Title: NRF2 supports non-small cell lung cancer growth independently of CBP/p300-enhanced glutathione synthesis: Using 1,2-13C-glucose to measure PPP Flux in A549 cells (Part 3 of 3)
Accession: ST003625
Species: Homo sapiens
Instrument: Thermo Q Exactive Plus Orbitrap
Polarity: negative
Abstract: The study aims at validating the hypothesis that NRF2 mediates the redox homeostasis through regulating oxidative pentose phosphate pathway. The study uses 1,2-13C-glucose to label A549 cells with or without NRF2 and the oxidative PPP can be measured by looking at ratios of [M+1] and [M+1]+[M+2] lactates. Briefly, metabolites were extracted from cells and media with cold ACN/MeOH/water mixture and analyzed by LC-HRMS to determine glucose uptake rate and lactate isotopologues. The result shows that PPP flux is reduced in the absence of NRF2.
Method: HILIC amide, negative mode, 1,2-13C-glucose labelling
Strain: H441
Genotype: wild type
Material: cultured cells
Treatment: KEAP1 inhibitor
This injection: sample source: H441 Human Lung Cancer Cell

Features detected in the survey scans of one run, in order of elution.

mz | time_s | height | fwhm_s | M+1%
157.011 | 212 | 7.1e6 | 17 | -
92.033 | 212 | 5.3e6 | 3 | -
89.023 | 213 | 1.9e8 | 3 | -
271.095 | 214 | 1.4e7 | 10 | -
269.088 | 214 | 8.6e6 | 11 | 17
273.101 | 214 | 5.8e6 | 10 | 9
91.030 | 215 | 7.5e7 | 1 | -
112.984 | 216 | 1.8e7 | 17 | 2
134.046 | 216 | 7.8e6 | 4 | 7
179.055 | 217 | 6.6e6 | 8 | 8
130.086 | 217 | 4.2e7 | 4 | 6
181.062 | 217 | 5.2e6 | 8 | 7
89.023 | 218 | 7.4e7 | 3 | -
218.103 | 218 | 3.7e7 | 2 | 10
130.050 | 219 | 7.2e6 | 2 | 8
296.882 | 220 | 1.0e7 | 2 | 5
128.958 | 221 | 1.0e8 | 3 | 2
310.898 | 221 | 6.9e6 | 3 | 6
324.914 | 222 | 5.1e6 | 3 | 6
142.974 | 222 | 7.9e7 | 9 | 3
127.000 | 223 | 1.7e7 | 9 | 4
146.045 | 224 | 2.6e7 | 2 | 7
60.016 | 225 | 5.5e6 | 1 | -
148.043 | 225 | 7.6e6 | 3 | 5
60.016 | 225 | 6.4e6 | 1 | -
199.037 | 226 | 4.6e7 | 2 | 5
128.034 | 229 | 7.3e7 | 2 | 7
226.012 | 229 | 8.4e6 | 2 | 9
60.016 | 229 | 8.0e6 | 4 | 1
156.990 | 230 | 1.2e8 | 5 | 4
141.016 | 230 | 2.4e7 | 8 | 4
352.945 | 230 | 5.9e6 | 3 | 11
60.016 | 230 | 9.3e6 | 1 | 1
126.002 | 230 | 8.2e6 | 1 | -
183.078 | 230 | 5.3e7 | 1 | 5
181.071 | 230 | 4.2e7 | 1 | 8
116.070 | 231 | 1.1e7 | 1 | -
79.956 | 231 | 1.8e7 | 1 | -
124.006 | 232 | 1.2e9 | 3 | 0
286.978 | 232 | 8.2e7 | 3 | -
249.022 | 232 | 4.0e7 | 2 | 4
125.009 | 232 | 2.7e7 | 3 | -
288.975 | 232 | 1.1e7 | 3 | 5
125.006 | 232 | 9.0e6 | 3 | -
271.004 | 232 | 5.9e6 | 3 | -
306.078 | 232 | 5.8e6 | 2 | 8
116.071 | 233 | 3.1e7 | 3 | 5
207.968 | 233 | 9.4e6 | 4 | 4
181.062 | 233 | 9.4e6 | 2 | -
221.984 | 233 | 2.6e7 | 4 | 4
183.078 | 233 | 1.5e7 | 2 | -
181.071 | 233 | 1.4e7 | 2 | 7
180.066 | 233 | 7.6e6 | 4 | -
186.099 | 233 | 7.4e6 | 2 | 8
89.023 | 233 | 1.0e7 | 4 | -
128.958 | 234 | 7.8e6 | 2 | -
127.000 | 234 | 5.6e6 | 3 | -
114.055 | 235 | 5.7e7 | 3 | 6
212.033 | 235 | 1.9e7 | 3 | 9
60.016 | 235 | 9.6e6 | 1 | -
128.958 | 236 | 1.1e7 | 7 | -
198.017 | 236 | 5.5e6 | 3 | 8
144.972 | 237 | 6.3e6 | 5 | -
254.968 | 238 | 1.9e7 | 9 | -
240.952 | 238 | 6.4e6 | 10 | 7
60.016 | 239 | 1.0e7 | 1 | -
156.990 | 239 | 3.5e8 | 11 | 5
142.974 | 239 | 9.2e7 | 12 | 3
352.945 | 239 | 5.1e7 | 8 | 9
450.922 | 239 | 3.2e7 | 7 | 12
338.929 | 239 | 2.0e7 | 9 | 9
436.906 | 239 | 1.4e7 | 8 | 11
548.899 | 239 | 1.2e7 | 7 | 13
534.883 | 239 | 6.5e6 | 7 | 13
646.876 | 239 | 5.5e6 | 6 | -
114.055 | 243 | 8.1e6 | 3 | -
127.000 | 244 | 7.6e6 | 4 | -
60.016 | 244 | 1.1e7 | 7 | -
60.016 | 246 | 1.1e7 | 1 | -
60.016 | 246 | 1.1e7 | 1 | -
248.973 | 247 | 2.1e7 | 4 | 2
135.029 | 248 | 6.8e7 | 3 | 11
89.023 | 248 | 5.9e6 | 7 | -
60.016 | 249 | 1.2e7 | 4 | -
156.990 | 250 | 2.3e8 | 4 | 4
142.974 | 250 | 5.0e7 | 4 | 3
352.945 | 250 | 2.2e7 | 2 | 10
245.043 | 250 | 1.7e7 | 2 | 8
450.922 | 250 | 1.1e7 | 2 | 11
254.968 | 250 | 9.4e6 | 3 | 7
338.929 | 250 | 6.9e6 | 3 | 9
60.016 | 251 | 1.2e7 | 2 | -
60.016 | 251 | 1.2e7 | 1 | -
205.989 | 252 | 1.9e7 | 2 | 4
63.961 | 252 | 6.7e6 | 1 | -
254.988 | 253 | 3.9e7 | 2 | 4
108.011 | 253 | 9.8e7 | 2 | 0
63.961 | 253 | 1.2e7 | 2 | -
239.014 | 253 | 3.7e7 | 2 | 4
135.029 | 253 | 3.4e7 | 2 | 11
248.973 | 253 | 2.1e7 | 4 | 2
60.016 | 253 | 1.2e7 | 2 | 1
266.032 | 253 | 6.8e6 | 1 | 15
89.023 | 253 | 5.2e6 | 4 | -
114.055 | 254 | 5.3e6 | 3 | -
190.015 | 254 | 1.7e7 | 3 | 5
219.042 | 254 | 1.0e7 | 1 | -
175.999 | 254 | 6.2e6 | 3 | 4
156.027 | 255 | 5.9e6 | 3 | -
170.043 | 255 | 4.3e7 | 3 | 7
88.039 | 255 | 3.5e7 | 2 | 4
252.046 | 255 | 6.8e6 | 3 | 9
334.050 | 255 | 1.2e7 | 3 | 13
112.984 | 255 | 7.2e6 | 8 | -
416.053 | 255 | 1.4e7 | 2 | 16
498.056 | 255 | 8.3e6 | 2 | 20
358.995 | 255 | 5.7e6 | 13 | 11
127.000 | 256 | 1.1e8 | 9 | 4
291.008 | 256 | 4.4e7 | 19 | -
580.059 | 256 | 6.1e6 | 2 | 20
374.014 | 256 | 5.3e6 | 18 | -
209.004 | 256 | 1.6e7 | 19 | -
141.010 | 256 | 5.6e6 | 3 | -
373.011 | 257 | 5.1e7 | 18 | -
537.017 | 257 | 2.4e7 | 17 | 16
701.023 | 257 | 7.2e6 | 13 | 19
212.065 | 257 | 6.5e6 | 2 | -
141.070 | 257 | 6.3e6 | 5 | -
455.014 | 257 | 3.4e7 | 18 | 14
141.011 | 257 | 6.1e6 | 3 | -
619.020 | 257 | 1.2e7 | 13 | 21
797.042 | 258 | 5.4e6 | 13 | -
124.000 | 258 | 5.7e6 | 6 | -
60.016 | 259 | 6.1e6 | 2 | -
387.026 | 259 | 2.6e8 | 18 | -
551.032 | 260 | 9.9e7 | 18 | -
633.036 | 260 | 5.1e7 | 17 | -
306.026 | 260 | 2.4e7 | 19 | -
469.029 | 260 | 1.6e8 | 18 | 13
552.036 | 261 | 1.6e7 | 18 | -
715.039 | 261 | 2.3e7 | 17 | -
200.053 | 261 | 1.1e7 | 4 | -
141.069 | 261 | 5.5e6 | 2 | -
141.020 | 261 | 5.4e6 | 13 | -
61.227 | 261 | 5.3e6 | 15 | -
634.039 | 262 | 9.1e6 | 13 | -
388.030 | 262 | 2.8e7 | 18 | 23
141.010 | 262 | 6.7e6 | 8 | -
224.023 | 262 | 9.0e6 | 19 | -
416.053 | 263 | 7.4e6 | 2 | 12
334.050 | 263 | 5.9e6 | 2 | 14
498.056 | 263 | 5.4e6 | 2 | 18
170.043 | 263 | 1.7e7 | 2 | 6
88.039 | 263 | 9.1e6 | 4 | 4
140.961 | 263 | 6.4e6 | 7 | -
156.027 | 264 | 1.6e7 | 3 | 4
320.034 | 264 | 7.3e6 | 3 | 11
484.040 | 264 | 6.3e6 | 3 | 13
141.022 | 264 | 6.3e6 | 25 | -
140.963 | 264 | 6.2e6 | 4 | -
402.037 | 264 | 8.9e6 | 2 | 14
143.020 | 264 | 7.6e6 | 25 | -
305.023 | 265 | 2.6e8 | 19 | -
223.020 | 265 | 1.3e8 | 19 | -
127.000 | 265 | 9.4e7 | 16 | -
141.010 | 265 | 7.1e6 | 4 | 15
141.011 | 265 | 5.7e6 | 2 | -
141.070 | 265 | 6.3e6 | 6 | -
141.016 | 267 | 8.7e8 | 25 | -
60.016 | 267 | 1.1e7 | 8 | -
124.000 | 267 | 6.7e6 | 5 | -
60.016 | 268 | 1.0e7 | 2 | -
142.019 | 268 | 3.9e7 | 25 | -
316.117 | 268 | 2.7e7 | 2 | 13
398.120 | 268 | 1.5e7 | 2 | 16
480.123 | 268 | 1.1e7 | 2 | 17
562.126 | 268 | 7.8e6 | 2 | 21
644.130 | 268 | 5.6e6 | 2 | 19
242.080 | 268 | 1.3e7 | 2 | 9
298.102 | 269 | 5.6e6 | 2 | -
216.098 | 269 | 9.0e6 | 3 | 9
60.016 | 269 | 9.8e6 | 2 | -
227.065 | 269 | 5.8e6 | 3 | 10
60.016 | 270 | 1.1e7 | 2 | -
141.010 | 270 | 7.2e6 | 7 | -
141.011 | 270 | 5.2e6 | 7 | -
197.057 | 270 | 7.0e6 | 3 | 8
186.038 | 271 | 8.7e6 | 2 | 6
141.070 | 272 | 5.8e6 | 8 | -
131.045 | 272 | 7.7e6 | 2 | -
213.049 | 273 | 9.0e6 | 4 | -
460.058 | 273 | 6.0e6 | 2 | 16
378.055 | 273 | 6.4e6 | 2 | 13
296.052 | 274 | 1.4e7 | 3 | 8
678.053 | 274 | 5.6e6 | 3 | 24
214.048 | 274 | 4.3e7 | 2 | 6
514.047 | 274 | 3.4e7 | 3 | 17
596.050 | 274 | 1.6e7 | 3 | 20
60.016 | 274 | 8.0e6 | 1 | -
306.077 | 274 | 2.1e8 | 2 | 12
